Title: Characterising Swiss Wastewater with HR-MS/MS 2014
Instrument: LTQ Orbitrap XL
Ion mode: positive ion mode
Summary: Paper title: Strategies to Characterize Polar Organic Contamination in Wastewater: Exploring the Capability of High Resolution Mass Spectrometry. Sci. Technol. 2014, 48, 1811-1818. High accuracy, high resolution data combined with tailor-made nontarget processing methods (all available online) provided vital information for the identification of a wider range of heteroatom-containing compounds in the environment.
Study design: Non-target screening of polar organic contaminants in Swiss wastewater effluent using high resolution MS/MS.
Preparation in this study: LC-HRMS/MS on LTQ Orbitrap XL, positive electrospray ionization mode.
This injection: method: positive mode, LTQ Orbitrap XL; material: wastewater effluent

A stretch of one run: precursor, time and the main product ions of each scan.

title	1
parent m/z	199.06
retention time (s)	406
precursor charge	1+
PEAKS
  71.93/100
  74.05/6
  89.13/3
  96.44/4
  97.18/16
  99.03/3
  99.94/9
  103.01/6
  107.04/4
  120.80/3
  124.99/24
  128.03/21
  128.83/8
  131.04/4
  135.01/45
  137.05/3
  138.04/8
  139.09/4
  140.05/16
  140.88/7
  142.02/11
  143.00/53
  151.98/14
  154.03/3
  154.96/5
  156.01/26
  163.05/5
  166.87/77
  169.24/8
  170.95/49
  180.93/98
  181.98/22
  183.30/5
  184.10/4
  190.12/20
  190.70/10

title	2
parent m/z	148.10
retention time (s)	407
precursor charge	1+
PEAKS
  58.08/1
  73.88/6
  75.83/1
  79.08/5
  105.01/35
  106.91/11
  108.03/4
  117.03/2
  117.86/11
  121.98/8
  122.89/48
  131.83/100
  132.97/37

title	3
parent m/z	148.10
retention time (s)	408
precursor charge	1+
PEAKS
  64.90/5
  67.94/6
  69.59/6
  73.80/6
  75.56/6
  78.50/6
  80.27/6
  80.31/6
  82.90/6
  84.45/6
  85.09/7
  86.03/6
  93.08/5
  97.68/6
  97.69/5
  101.28/6
  105.07/29
  105.51/5
  106.06/22
  107.07/100
  108.37/5
  117.06/7
  117.12/6
  117.78/6
  118.49/6
  124.78/6
  135.57/7

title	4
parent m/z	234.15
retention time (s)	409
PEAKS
  90.89/4
  98.90/3
  112.87/4
  119.97/6
  121.89/3
  131.04/3
  134.02/13
  134.86/14
  139.96/2
  145.20/7
  146.07/22
  146.96/6
  148.02/34
  149.80/3
  158.04/3
  160.05/19
  162.13/4
  163.03/3
  163.96/9
  173.95/11
  174.96/9
  175.99/12
  177.10/2
  186.14/14
  188.00/37
  189.01/19
  191.02/12
  192.01/3
  193.78/3
  198.12/2
  201.92/5
  206.06/32
  215.96/78
  216.92/100
  219.21/3
  225.13/6

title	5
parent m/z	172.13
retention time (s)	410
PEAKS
  66.93/2
  67.95/2
  68.95/2
  71.96/3
  74.00/1
  84.91/14
  85.90/17
  87.87/1
  88.97/9
  89.88/6
  95.03/1
  108.98/13
  111.00/1
  118.99/3
  126.03/5
  126.88/2
  127.92/9
  136.12/1
  136.88/6
  139.83/12
  143.95/4
  153.95/100
  154.90/62

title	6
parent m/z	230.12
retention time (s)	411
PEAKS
  119.06/2
  128.00/3
  157.11/1
  159.07/5
  171.04/1
  173.94/22
  187.94/31
  197.96/2
  201.03/3
  201.96/8
  212.07/8
  212.93/100

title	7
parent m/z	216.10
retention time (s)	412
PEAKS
  71.99/2
  95.91/2
  100.00/5
  103.93/2
  107.05/5
  131.05/2
  132.02/2
  132.97/1
  133.99/2
  134.95/1
  137.66/2
  143.01/2
  146.01/4
  147.85/2
  153.04/1
  156.86/1
  159.77/3
  170.89/15
  171.69/2
  173.04/4
  173.93/100
  184.05/5
  186.15/2
  186.84/5
  187.96/26
  189.02/8
  197.90/33
  198.92/70
  200.25/3
  201.10/2

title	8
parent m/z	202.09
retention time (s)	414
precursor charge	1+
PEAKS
  99.02/2
  102.02/7
  124.05/20
  127.93/1
  131.96/8
  138.19/1
  145.90/100
  159.01/1
  159.87/3
  166.02/3
  168.00/1
  169.95/22
  174.03/11
  183.94/13
  185.02/29
  193.08/2

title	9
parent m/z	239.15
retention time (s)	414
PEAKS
  71.99/9
  77.95/1
  85.00/9
  85.93/6
  87.86/2
  98.98/4
  105.04/2
  119.10/2
  126.87/22
  130.00/2
  151.18/3
  154.10/1
  157.11/18
  163.10/7
  166.10/3
  167.00/5
  170.97/6
  177.94/2
  179.16/4
  180.03/1
  180.89/2
  182.01/100
  190.98/1
  192.94/6
  195.02/39
  195.87/2
  196.46/1
  197.05/2
  202.91/5
  204.41/3
  206.96/16
  207.99/3
  210.02/17
  211.08/10
  220.95/37
  221.95/12

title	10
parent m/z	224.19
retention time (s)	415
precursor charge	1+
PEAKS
  111.00/2
  113.95/1
  118.11/1
  126.90/2
  127.77/4
  136.00/2
  137.90/3
  141.93/7
  148.04/3
  149.13/1
  162.93/3
  166.19/2
  166.97/5
  169.94/85
  177.02/3
  180.01/16
  181.09/5
  181.90/3
  184.06/100
  189.97/2
  191.04/24
  194.04/10
  197.63/2
  208.11/29
  208.91/73
  210.92/23

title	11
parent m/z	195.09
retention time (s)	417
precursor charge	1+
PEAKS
  88.97/6
  107.00/3
  118.89/2
  120.87/2
  123.04/2
  124.88/1
  126.83/2
  132.90/14
  135.00/6
  135.84/3
  137.08/5
  137.95/100
  138.87/4
  149.05/6
  149.94/1
  150.97/5
  157.96/1
  158.98/3
  160.37/1
  162.91/51
  165.12/4
  166.97/10
  175.14/4
  176.91/52
  177.93/21
  181.61/1

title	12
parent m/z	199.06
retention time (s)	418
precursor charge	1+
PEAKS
  58.79/3
  69.03/3
  72.00/100
  74.07/7
  92.97/2
  97.04/5
  100.04/6
  104.70/3
  105.22/3
  108.87/14
  116.97/6
  120.86/7
  122.85/7
  123.99/7
  125.03/16
  125.87/2
  128.01/26
  128.92/5
  134.87/33
  139.03/13
  140.10/13
  141.14/16
  143.03/13
  148.91/4
  151.93/6
  153.17/5
  153.96/2
  155.96/3
  163.10/7
  166.89/52
  168.28/3
  169.00/6
  170.93/13
  181.03/63
  181.93/10
  183.68/6

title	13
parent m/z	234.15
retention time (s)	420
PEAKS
  91.18/2
  98.06/2
  98.99/3
  118.95/3
  119.96/5
  132.23/2
  134.91/3
  135.96/3
  144.98/3
  145.94/24
  147.24/2
  148.05/42
  149.94/2
  158.10/1
  160.02/18
  161.33/2
  171.14/3
  173.13/3
  174.04/8
  175.07/21
  176.11/13
  177.80/3
  184.11/3
  186.12/2
  187.15/3
  187.97/21
  189.01/2
  189.96/3
  192.06/7
  193.06/3
  202.07/6
  204.03/5
  206.04/20
  215.96/41
  217.00/100
  232.09/2

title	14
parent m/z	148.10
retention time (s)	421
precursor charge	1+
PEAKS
  60.92/4
  73.01/15
  73.97/64
  77.12/7
  78.79/18
  87.00/4
  90.92/3
  104.92/14
  106.94/83
  116.98/20
  117.95/23
  119.97/9
  122.98/50
  131.89/67
  133.00/100

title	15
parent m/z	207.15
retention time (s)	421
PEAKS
  68.97/1
  71.93/5
  88.99/5
  96.92/3
  100.92/7
  103.92/2
  104.90/1
  128.93/100
  131.86/27
  132.91/9
  136.90/26
  144.89/6
  147.07/1
  150.88/13
  161.00/2
  165.09/4
  170.99/17
  174.94/15
  178.92/23
  188.93/6
  190.10/11

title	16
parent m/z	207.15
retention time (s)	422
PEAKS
  50.61/3
  52.51/3
  54.65/4
  65.95/4
  68.00/4
  69.03/7
  72.03/4
  73.14/4
  74.40/4
  85.75/4
  87.42/4
  92.40/4
  93.98/3
  96.05/8
  97.06/13
  101.09/43
  104.00/46
  105.01/53
  105.05/4
  106.93/4
  115.98/4
  117.23/4
  118.63/4
  129.12/100
  132.03/65
  137.06/81
  147.03/7
  171.14/22
  175.06/9
  175.68/3
  179.08/19
  198.98/4
  207.12/47

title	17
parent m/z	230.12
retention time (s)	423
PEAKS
  85.99/2
  118.96/3
  142.10/8
  145.11/3
  159.06/9
  171.03/2
  173.90/47
  184.98/2
  187.97/100
  194.95/2
  197.90/1
  200.97/1
  201.98/14
  212.07/14
  212.93/85

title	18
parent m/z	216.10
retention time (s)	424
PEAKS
  97.02/1
  100.01/5
  105.91/3
  107.01/2
  119.03/1
  130.89/2
  133.13/1
  137.16/2
  138.09/3
  140.96/1
  144.04/3
  145.04/1
  145.84/4
  146.70/1
  148.14/2
  149.00/1
  152.17/3
  156.21/2
  157.05/5
  158.99/2
  160.13/1
  170.11/1
  171.11/11
  172.10/3
  173.14/1
  173.90/100
  180.97/1
  183.84/4
  186.13/3
  187.22/1
  187.99/12
  189.06/2
  198.16/17
  198.95/35
  201.55/1

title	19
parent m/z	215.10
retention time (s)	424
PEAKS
  72.02/14
  73.94/3
  82.86/2
  83.99/5
  101.83/24
  103.04/4
  105.89/52
  106.98/5
  108.08/5
  114.94/4
  121.09/3
  129.82/4
  130.99/13
  140.79/4
  141.87/2
  142.87/3
  144.03/3
  144.91/3
  151.01/100
  154.92/3
  156.93/3
  157.95/4
  158.97/17
  169.07/3
  171.02/12
  172.05/7
  173.03/17
  174.13/2
  182.87/26
  185.88/21
  186.96/99
  195.20/2
  197.02/56
  197.92/32
  199.75/4
  206.69/4

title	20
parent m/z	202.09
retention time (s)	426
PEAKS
  68.04/1
  71.76/1
  95.87/3
  99.12/1
  101.99/5
  106.91/1
  123.98/16
  132.03/7
  138.16/2
  142.00/3
  145.28/3
  145.83/100
  166.04/2
  166.91/1
  169.96/24
  173.68/7
  174.20/2
  184.01/11
  185.01/35

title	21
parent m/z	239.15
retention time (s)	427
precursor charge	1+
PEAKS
  71.97/6
  78.03/1
  84.93/2
  85.96/2
  88.94/1
  98.96/4
  111.01/1
  126.97/13
  130.89/1
  133.10/3
  148.74/1
  154.22/2
  157.12/1
  161.82/1
  163.08/3
  164.98/2
  165.94/2
  167.94/4
  170.95/10
  179.00/2
  181.51/5
  182.04/100
  182.95/1
  192.93/7
  194.02/1
  195.02/41
  196.09/2
  197.08/3
  206.97/23
  209.81/6
  210.31/3
  211.08/5
  221.01/28
  221.92/16
  224.13/3
  230.60/2

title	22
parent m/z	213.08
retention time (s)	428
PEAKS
  71.89/51
  78.01/24
  86.76/10
  87.98/34
  91.98/8
  108.95/5
  110.96/18
  113.04/3
  127.09/5
  130.95/3
  138.98/5
  140.05/3
  140.98/9
  142.19/27
  143.04/4
  149.12/5
  152.87/86
  155.38/3
  157.12/7
  163.00/5
  164.20/14
  167.04/22
  168.06/100
  170.06/20
  171.03/67
  177.11/31
  178.13/4
  180.15/8
  180.96/70
  182.23/11
  185.04/52
  185.91/5
  195.11/74
  196.09/39
  198.12/13
  204.22/25

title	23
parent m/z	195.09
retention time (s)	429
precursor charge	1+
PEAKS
  88.87/12
  91.01/1
  106.97/5
  108.88/2
  109.93/2
  110.96/2
  118.94/4
  121.06/2
  124.20/1
  125.13/2
  127.08/4
  132.88/14
  134.90/14
  136.03/6
  137.01/6
  137.92/100
  138.85/2
  148.97/2
  150.95/4
  152.09/2
  152.91/1
  159.08/4
  162.87/37
  165.14/1
  166.90/11
  174.88/4
  176.94/47
  177.98/10

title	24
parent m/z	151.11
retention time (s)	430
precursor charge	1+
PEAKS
  56.07/17
  83.17/4
  83.97/100
  93.02/18
  94.99/20
  108.96/30
  111.05/15
  116.97/7
  120.91/75
  124.94/73
  134.95/66
  136.05/15
  138.83/3

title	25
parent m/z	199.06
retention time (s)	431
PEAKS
  71.83/100
  74.04/5
  74.80/2
  77.80/2
  81.12/2
  83.97/2
  84.95/2
  96.96/4
  99.10/6
  100.45/4
  109.06/6
  111.08/7
  114.99/8
  117.09/6
  120.88/3
  125.05/6
  127.99/14
  135.03/43
  138.98/6
  140.02/14
  140.89/17
  142.04/2
  142.98/6
  146.96/2
  148.84/3
  152.00/6
  153.00/7
  156.00/3
  163.12/10
  166.21/2
  166.96/50
  168.79/3
  170.82/12
  171.34/4
  180.98/60
  181.91/10

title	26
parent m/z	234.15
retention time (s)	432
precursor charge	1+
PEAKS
  84.03/1
  90.85/2
  92.96/1
  98.04/2
  98.95/2
  108.02/2
  118.96/5
  120.09/3
  130.06/2
  132.34/1
  133.77/3
  135.97/3
  145.97/15
  146.90/6
  147.95/30
  148.93/3
  150.18/1
  160.02/23
  163.96/1
  166.92/1
  172.20/2
  175.03/14
  175.97/15
  177.06/4
  186.08/1
  188.00/22
  188.93/2
  190.04/1
  191.13/4
  191.99/5
  192.88/1
  201.92/2
  205.02/3
  206.00/33
  216.05/26
  216.94/100

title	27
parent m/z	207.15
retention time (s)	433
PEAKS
  71.89/16
  88.99/19
  95.99/1
  96.89/2
  99.99/2
  100.93/6
  105.00/1
  107.01/1
  110.99/2
  118.97/3
  122.87/1
  129.03/60
  131.80/19
  132.97/34
  135.12/1
  136.97/20
  144.91/23
  146.99/8
  147.92/2
  149.06/4
  150.12/1
  150.95/67
  162.27/5
  163.07/2
  164.10/2
  165.05/23
  170.96/13
  171.94/3
  174.92/21
  178.98/28
  188.96/59
  190.01/100

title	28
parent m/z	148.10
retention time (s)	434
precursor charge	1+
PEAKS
  56.88/8
  59.75/4
  74.00/4
  77.06/59
  78.99/56
  89.92/5
  90.83/5
  99.92/6
  104.88/12
  106.97/69
  115.75/6
  117.12/12
  117.98/88
  119.50/6
  122.00/6
  123.04/36
  131.94/92
  132.98/100
  140.93/32

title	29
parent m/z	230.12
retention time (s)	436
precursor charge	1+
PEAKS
  123.88/3
  130.97/1
  132.54/1
  142.15/1
  142.95/1
  144.90/8
  145.89/1
  147.02/3
  150.86/2
  152.08/33
  155.87/3
  156.55/2
  157.08/5
  159.00/3
  162.03/2
  169.88/2
  171.07/1
  173.08/1
  173.90/57
  184.99/13
  186.05/1
  187.00/2
  188.01/100
  193.92/2
  195.01/2
  197.94/4
  201.09/1
  201.97/20
  202.92/2
  211.95/41
  212.90/29
  215.07/7
  220.58/2

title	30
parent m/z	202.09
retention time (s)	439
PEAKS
  80.92/1
  96.07/2
  97.12/1
  101.90/6
  124.09/15
  125.32/2
  131.90/10
  140.84/1
  145.91/100
  159.98/3
  165.98/4
  170.06/15
  171.05/1
  171.71/2
  174.05/14
  184.13/10
  185.02/20

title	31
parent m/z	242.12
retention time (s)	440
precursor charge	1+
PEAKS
  85.92/1
  126.90/1
  131.00/2
  157.12/2
  157.94/16
  162.99/5
  170.99/1
  172.17/3
  173.25/2
  185.81/58
  187.09/2
  193.13/3
  195.96/74
  196.57/1
  197.16/2
  198.05/4
  200.03/51
  207.18/2
  209.02/2
  210.03/11
  212.05/4
  213.96/18
  223.08/2
  223.85/100
  225.02/12
  226.24/1
  226.89/3
  242.21/2

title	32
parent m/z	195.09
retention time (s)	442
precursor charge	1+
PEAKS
  82.87/1
  88.93/8
  103.03/1
  104.92/2
  108.99/2
  109.94/4
  111.00/2
  120.03/1
  121.03/6
  125.07/4
  132.98/12
  134.95/3
  136.01/8
  137.03/5
  137.95/100
  139.02/2
  149.05/6
  151.02/12
  153.09/7
  159.01/10
  162.83/23
  163.37/1
  164.17/2
  167.05/7
  176.98/48
  177.99/10

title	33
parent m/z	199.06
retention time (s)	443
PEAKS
  71.87/100
  74.88/2
  80.96/5
  84.87/1
  93.09/4
  95.07/3
  96.88/2
  100.08/7
  106.87/1
  115.13/1
  116.95/4
  122.83/3
  125.04/2
  126.15/3
  128.04/29
  131.08/7
  134.96/23
  138.06/2
  139.11/12
  140.00/15
  141.13/8
  141.95/4
  143.12/2
  147.86/2
  153.02/4
  157.08/4
  163.05/1
  166.98/74
  170.00/4
  170.98/14
  180.99/49
  182.01/13
  198.85/2

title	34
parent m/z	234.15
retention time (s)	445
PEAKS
  71.98/2
  90.92/2
  99.01/3
  117.88/3
  118.92/4
  120.01/3
  122.10/1
  135.09/2
  135.99/4
  145.01/2
  146.01/22
  147.89/32
  149.02/6
  150.07/7
  157.94/2
  158.74/1
  160.05/15
  163.95/3
  172.00/2
  174.02/6
  174.60/2
  175.16/18
  176.05/14
  177.25/3
  178.07/5
  184.55/2
  188.01/14
  193.02/6
  197.99/2
  198.89/2
  202.17/8
  205.94/26
  212.59/1
  215.85/27
  216.94/100
  224.63/2

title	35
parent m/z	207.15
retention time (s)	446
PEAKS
  68.91/3
  71.97/45
  73.11/1
  88.95/28
  90.88/2
  96.81/1
  100.96/9
  105.04/4
  118.98/4
  123.09/2
  123.98/3
  129.06/45
  130.82/4
  131.91/10
  133.05/66
  134.05/1
  136.81/11
  138.91/3
  143.31/4
  144.97/40
  146.51/2
  148.75/4
  150.95/100
  157.15/3
  161.06/19
  161.98/7
  163.06/5
  164.92/42
  171.19/11
  174.77/25
  176.87/4
  179.04/17
  189.00/92
  189.99/34
  190.99/3
  192.25/3

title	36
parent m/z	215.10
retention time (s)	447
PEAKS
  71.91/5
  75.88/1
  83.10/2
  88.92/2
  97.08/1
  101.85/6
  102.90/2
  105.95/25
  106.94/2
  107.96/2
  114.91/5
  120.87/3
  130.93/5
  132.03/2
  135.01/1
  135.95/1
  136.85/7
  144.20/1
  150.94/37
  154.98/11
  156.09/6
  159.08/4
  163.12/3
  168.91/3
  170.80/2
  173.05/4
  179.08/4
  180.16/7
  181.91/2
  182.89/21
  185.88/11
  187.07/33
  197.00/100
  198.13/13

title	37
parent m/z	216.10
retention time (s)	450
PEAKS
  152.04/2
  160.06/1
  170.12/7
  170.91/4
  173.88/34
  180.19/1
  181.03/2
  183.82/7
  188.11/3
  188.93/1
  198.02/100
  198.91/12

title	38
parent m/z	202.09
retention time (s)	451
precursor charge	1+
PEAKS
  73.03/2
  101.92/6
  112.88/1
  117.10/2
  118.02/1
  124.03/10
  131.96/8
  137.95/1
  145.92/100
  149.08/3
  157.06/2
  166.97/16
  170.02/24
  172.24/2
  174.05/11
  184.07/32
  184.96/43
  187.16/3
  188.01/1

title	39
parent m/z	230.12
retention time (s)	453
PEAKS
  83.89/3
  102.87/1
  122.00/2
  124.09/1
  133.10/2
  134.16/3
  142.24/2
  144.93/5
  145.87/2
  152.08/12
  156.19/5
  159.29/1
  161.91/1
  166.86/1
  169.89/2
  171.09/1
  173.93/100
  179.70/1
  184.98/10
  186.12/3
  187.98/24
  197.87/4
  200.20/1
  202.04/40
  202.88/5
  212.03/24
  212.92/17
  220.70/1

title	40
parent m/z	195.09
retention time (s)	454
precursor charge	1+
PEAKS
  80.99/2
  83.10/2
  88.97/5
  97.08/3
  107.05/4
  109.95/3
  120.90/7
  122.86/1
  132.99/9
  135.01/5
  135.98/6
  137.03/6
  137.93/100
  139.05/3
  149.08/3
  163.00/30
  164.17/2
  164.88/3
  166.10/2
  166.99/6
  174.95/1
  176.93/33
  177.96/4
  180.00/2
